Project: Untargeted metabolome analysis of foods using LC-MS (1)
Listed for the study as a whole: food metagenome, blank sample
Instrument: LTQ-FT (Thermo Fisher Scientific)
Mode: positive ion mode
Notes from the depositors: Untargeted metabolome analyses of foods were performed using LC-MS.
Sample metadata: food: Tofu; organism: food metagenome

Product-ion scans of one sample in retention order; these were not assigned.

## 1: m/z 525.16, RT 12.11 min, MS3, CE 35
152.8289:670
363.2079:1000

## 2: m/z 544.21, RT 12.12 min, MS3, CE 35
363.2578:279
364.2128:449
365.2236:55
381.2794:1000
382.1274:998
383.1763:617
454.1390:160

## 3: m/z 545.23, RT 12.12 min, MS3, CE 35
289.1111:350
383.1302:1000
455.1227:992
493.4585:747

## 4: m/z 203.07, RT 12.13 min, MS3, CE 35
112.8670:1000

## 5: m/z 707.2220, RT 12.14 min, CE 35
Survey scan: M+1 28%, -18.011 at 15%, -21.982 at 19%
363.0925:27
365.3138:25
381.1832:30
382.1557:48
383.0722:28
425.0068:32
525.1394:121
526.1238:105
527.3582:68
535.6871:44
543.2696:457
544.2487:1000
545.2681:581
546.3393:24

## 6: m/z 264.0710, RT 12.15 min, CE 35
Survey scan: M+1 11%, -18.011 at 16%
173.9517:43
200.0813:122
218.1318:27
228.0903:214
246.0781:1000

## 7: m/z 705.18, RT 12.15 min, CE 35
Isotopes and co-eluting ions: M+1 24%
363.2319:23
381.2603:45
525.2289:124
533.4469:54
543.2574:1000

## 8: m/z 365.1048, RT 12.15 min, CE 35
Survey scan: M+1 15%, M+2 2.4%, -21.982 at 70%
185.0405:771
203.0651:1000

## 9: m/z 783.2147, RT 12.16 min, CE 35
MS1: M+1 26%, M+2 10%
260.9209:375
486.9590:424
603.2575:535
621.2706:1000

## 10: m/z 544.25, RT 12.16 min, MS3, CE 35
363.0804:254
365.1717:89
381.4558:1000
382.1871:469
383.1600:291
454.1724:61

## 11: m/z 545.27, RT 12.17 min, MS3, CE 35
160.8405:783
383.0806:1000

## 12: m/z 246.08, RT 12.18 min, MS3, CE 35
157.9679:25
174.0416:715
200.0792:1000
209.9173:26
218.1534:34
228.0281:263

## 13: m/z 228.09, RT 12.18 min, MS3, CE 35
109.7772:74
127.9838:833
138.4052:47
139.0852:113
156.0687:200
158.0320:105
166.9946:35
168.0383:911
182.0669:562
183.9389:93
197.9077:44
199.9170:1000
209.8594:345

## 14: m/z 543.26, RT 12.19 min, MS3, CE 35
363.2060:186
381.2778:1000

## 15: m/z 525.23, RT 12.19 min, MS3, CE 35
363.1777:1000

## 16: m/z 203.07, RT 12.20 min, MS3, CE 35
73.1307:400
133.8397:1000
185.0835:385

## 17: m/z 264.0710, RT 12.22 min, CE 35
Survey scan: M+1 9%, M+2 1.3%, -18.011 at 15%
174.0630:22
200.0936:90
218.0432:29
227.9793:203
246.0743:1000

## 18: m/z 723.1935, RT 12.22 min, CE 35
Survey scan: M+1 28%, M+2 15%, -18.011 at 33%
497.1456:1000
501.0110:615
525.3502:838
559.9950:381
591.2363:990
624.9470:834

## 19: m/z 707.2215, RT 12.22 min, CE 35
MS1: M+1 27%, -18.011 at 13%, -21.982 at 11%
425.0611:26
526.3093:25
543.2175:281
544.2359:1000
545.2861:557

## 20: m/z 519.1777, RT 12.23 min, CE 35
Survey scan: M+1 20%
177.0042:1000
194.8275:43
356.7797:49

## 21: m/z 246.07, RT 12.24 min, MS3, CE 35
173.9801:1000
200.1012:800
210.0022:49
228.0257:308

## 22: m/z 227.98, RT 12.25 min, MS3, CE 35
109.9341:21
110.9696:26
128.0005:823
138.0708:234
138.9722:159
140.6222:25
153.6882:99
155.9752:85
157.8624:52
164.0417:56
167.3196:142
168.0211:439
174.0184:299
182.0423:630
184.0090:31
185.9412:67
198.0937:60
200.1019:1000
209.9951:508

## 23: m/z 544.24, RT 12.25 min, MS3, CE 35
381.1516:1000
444.2787:161
473.3386:373

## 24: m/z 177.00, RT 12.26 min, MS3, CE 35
60.9868:78
133.9653:1000

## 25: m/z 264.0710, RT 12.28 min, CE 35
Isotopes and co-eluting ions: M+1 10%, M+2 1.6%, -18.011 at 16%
174.0491:20
200.0802:53
218.0675:23
228.0615:217
246.0603:1000

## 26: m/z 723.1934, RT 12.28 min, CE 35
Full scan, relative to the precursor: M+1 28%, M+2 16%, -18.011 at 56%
364.0276:692
440.9948:551
562.1696:1000
618.2999:471
705.5971:385

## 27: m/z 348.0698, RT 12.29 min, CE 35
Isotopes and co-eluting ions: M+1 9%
119.0322:72
136.0250:1000

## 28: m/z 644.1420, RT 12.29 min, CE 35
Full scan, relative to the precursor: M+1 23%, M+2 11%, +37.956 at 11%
184.1270:96
258.9691:50
381.1925:892
441.2228:162
448.9894:61
481.5564:54
482.2430:239
497.2128:63
524.3024:178
584.1786:1000
610.6597:66

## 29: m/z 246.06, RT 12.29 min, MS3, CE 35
174.0340:1000
200.0544:509
210.0644:31
228.0756:369

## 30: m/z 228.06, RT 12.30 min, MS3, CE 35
111.1449:25
113.8819:78
127.9818:1000
138.0033:148
139.0257:188
155.2625:88
156.0332:257
157.9228:43
163.8572:125
168.0317:222
173.9656:119
182.0618:382
183.9758:24
199.9759:513
209.9644:227

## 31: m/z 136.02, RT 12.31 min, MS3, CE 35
136.0690:1000

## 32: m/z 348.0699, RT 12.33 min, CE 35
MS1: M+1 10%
119.0149:55
135.9306:1000

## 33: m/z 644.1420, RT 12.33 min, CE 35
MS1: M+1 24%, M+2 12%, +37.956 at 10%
181.1091:30
301.3195:59
353.1586:46
358.0573:87
372.0904:39
378.8560:26
380.0704:63
381.1428:518
400.4212:48
470.2101:80
481.1598:38
482.2000:95
496.8578:20
525.2331:28
529.2437:46
566.2943:39
584.1787:1000
610.5861:38

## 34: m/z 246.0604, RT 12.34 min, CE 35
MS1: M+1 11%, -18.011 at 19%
173.9501:1000
210.0193:28
228.0045:349

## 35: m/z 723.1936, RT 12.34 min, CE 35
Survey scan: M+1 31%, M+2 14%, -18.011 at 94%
380.0230:264
382.1774:785
459.8904:243
500.0582:360
531.3932:547
541.9113:196
549.2794:596
559.9141:303
595.1893:1000
664.9758:555
703.8793:397

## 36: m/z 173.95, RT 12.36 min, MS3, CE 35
55.8840:42
71.9321:26
73.8868:50
83.8276:184
84.8684:220
99.8539:131
101.8840:775
111.8796:156
112.8720:63
118.0292:119
127.3070:117
127.9284:1000
130.8915:349
137.9701:24
145.9472:319
155.9838:354

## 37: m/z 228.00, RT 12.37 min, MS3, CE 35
100.2033:29
109.8306:60
114.0549:24
127.9915:1000
138.1071:232
139.0295:288
153.8696:127
156.0364:148
164.0634:326
165.9631:89
167.4340:151
173.9933:425
181.9899:452
184.0398:75
186.0065:288
199.9737:846
209.9945:475

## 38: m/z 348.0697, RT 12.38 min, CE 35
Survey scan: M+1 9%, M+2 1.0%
119.0292:40
135.9210:1000

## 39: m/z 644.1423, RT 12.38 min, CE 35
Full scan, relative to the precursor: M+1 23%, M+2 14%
286.0309:40
287.3210:31
302.1103:23
342.9593:182
353.1961:28
372.0695:68
381.2787:1000
386.1646:46
413.4162:34
482.3705:85
519.8958:148
566.2354:164
583.0543:24
584.1074:977
599.0989:29
601.1674:77
617.4070:101
626.1619:112

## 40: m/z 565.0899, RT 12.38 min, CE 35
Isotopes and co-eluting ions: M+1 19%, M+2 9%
302.0887:1000
505.0482:134

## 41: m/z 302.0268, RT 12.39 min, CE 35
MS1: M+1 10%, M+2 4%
169.9421:92
230.1427:51
240.9794:199
243.0504:36
245.7906:57
284.1076:1000

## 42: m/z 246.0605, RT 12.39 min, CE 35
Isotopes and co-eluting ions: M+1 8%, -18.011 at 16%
173.9835:1000
209.9819:27
227.9733:344

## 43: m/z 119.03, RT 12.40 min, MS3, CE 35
104.3047:1000

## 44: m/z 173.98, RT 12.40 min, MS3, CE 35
55.8081:25
71.8814:20
73.9251:29
83.8521:117
84.9007:101
87.8325:29
99.8698:115
101.9022:689
111.9801:86
112.9164:85
117.9592:161
127.8584:1000
130.9084:299
138.0486:47
145.9986:262
155.7907:352

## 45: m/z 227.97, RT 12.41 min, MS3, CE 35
84.7389:23
95.9291:52
99.8764:30
110.0084:22
111.0317:57
114.0802:51
127.9624:1000
138.0045:212
138.9895:153
143.9664:35
151.6157:33
154.0365:20
156.1133:212
163.9440:304
166.0455:136
167.0269:150
174.0390:378
182.0791:460
186.0276:215
200.0176:421
209.9870:476

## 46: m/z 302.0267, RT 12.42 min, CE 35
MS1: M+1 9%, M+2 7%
142.0639:140
145.0429:34
169.9594:907
172.0044:101
196.8714:70
215.8865:71
229.9044:139
284.0605:1000

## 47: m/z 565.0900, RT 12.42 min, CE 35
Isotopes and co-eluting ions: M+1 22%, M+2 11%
302.1126:1000
445.1904:26
465.8973:23
475.9692:23
504.9796:209
515.8840:28
546.1602:41

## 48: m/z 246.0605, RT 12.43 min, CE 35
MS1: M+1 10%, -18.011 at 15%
173.9394:1000
199.9923:21
210.0488:38
228.0164:368

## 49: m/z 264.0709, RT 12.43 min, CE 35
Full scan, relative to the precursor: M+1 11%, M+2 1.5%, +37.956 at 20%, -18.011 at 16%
175.2079:31
198.9314:29
200.9378:186
210.9634:37
216.8725:41
219.1674:37
229.0788:144
245.9785:64
247.0697:1000

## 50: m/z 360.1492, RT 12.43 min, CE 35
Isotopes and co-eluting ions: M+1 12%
162.8458:52
198.0406:37
258.8311:43
276.8860:78
286.0311:20
288.9634:127
307.0677:120
324.2993:230
324.9926:1000
342.2077:202
342.8675:860
350.7161:22

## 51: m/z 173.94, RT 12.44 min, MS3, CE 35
74.0134:31
83.8392:124
84.9931:104
87.9843:28
99.8480:100
102.0330:608
111.9700:162
112.8690:81
117.8920:104
127.9527:1000
130.8498:236
138.0620:32
146.0214:282
155.8353:246
